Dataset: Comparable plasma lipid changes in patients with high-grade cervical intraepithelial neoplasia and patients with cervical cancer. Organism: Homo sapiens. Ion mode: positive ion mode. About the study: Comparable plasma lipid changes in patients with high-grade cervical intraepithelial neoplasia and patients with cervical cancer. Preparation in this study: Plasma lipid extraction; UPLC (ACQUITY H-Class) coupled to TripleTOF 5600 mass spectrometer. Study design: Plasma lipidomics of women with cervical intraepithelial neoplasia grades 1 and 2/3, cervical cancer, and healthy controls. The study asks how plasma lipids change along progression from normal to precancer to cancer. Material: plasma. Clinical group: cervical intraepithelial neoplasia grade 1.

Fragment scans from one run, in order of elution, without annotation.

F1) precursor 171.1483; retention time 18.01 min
72.0425|9.4
84.0836|4.6
171.1496|100.0

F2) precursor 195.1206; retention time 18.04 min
59.0664|4.4
67.0624|4.4
89.0588|13.8
133.0861|8.9
134.9786|4.4
135.0361|4.4
135.0607|4.4
136.0428|8.9
177.0912|8.9
195.1192|100.0

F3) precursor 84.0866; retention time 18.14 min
84.0444|9.6
84.0600|10.1
84.0781|59.6
84.0807|100.0
84.0859|64.4
84.0885|29.8

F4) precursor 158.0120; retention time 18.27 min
54.9891|4.3
98.9737|43.4
98.9765|69.4
98.9793|43.4
116.9490|8.5
158.0124|100.0
158.0160|47.7

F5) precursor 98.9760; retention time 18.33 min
54.9890|18.2
54.9953|5.1
58.0651|5.1
58.0694|7.9
72.0482|5.1
80.9760|5.1
96.9961|5.4
98.9723|100.0
98.9765|51.6
98.9793|57.4

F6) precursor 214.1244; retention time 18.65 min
60.0894|13.9
85.0436|27.8
127.0899|100.0
131.0805|27.8
155.0851|27.8
172.1044|27.8
197.1271|41.7
214.1239|72.2

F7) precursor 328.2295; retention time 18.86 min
59.0610|32.3
174.9875|100.0
175.9945|32.3
250.9930|32.3
279.2355|32.3
283.1708|64.5
293.2398|32.3
311.2301|32.3
311.2500|100.0
328.2286|100.0

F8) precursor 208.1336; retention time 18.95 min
149.0522|20.7
149.0625|20.7
166.1335|34.5
208.1340|100.0

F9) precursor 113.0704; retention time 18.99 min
56.0524|100.0
58.0631|50.0
68.0542|50.0
69.0321|50.0
69.0391|50.0
71.0838|50.0
72.0508|50.0
84.9994|50.0
113.0689|100.0
113.0734|100.0

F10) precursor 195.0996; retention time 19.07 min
57.0416|19.6
59.0827|19.6
89.0628|39.2
133.0843|60.8
133.0909|60.8
135.0589|39.2
195.0993|100.0

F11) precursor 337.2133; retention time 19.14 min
59.0608|38.6
59.0652|44.6
59.0717|16.8
337.2097|72.3
337.2148|100.0

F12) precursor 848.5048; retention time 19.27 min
724.8307|13.0
742.7883|13.0
796.1447|5.6
800.5680|5.6
804.6788|5.6
804.7750|13.0
808.8043|5.6
817.7411|13.0
848.4970|57.4
848.5052|100.0

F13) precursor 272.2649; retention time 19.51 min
59.0609|12.1
102.0902|12.1
173.1254|12.1
214.1509|12.1
255.1421|5.2
255.1963|12.1
255.2256|17.2
255.2572|5.2
272.2628|100.0
272.2674|34.5

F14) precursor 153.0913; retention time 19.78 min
59.0633|44.4
111.0573|55.5
111.0930|22.2
117.1174|33.3
153.0895|55.5
153.0930|100.0
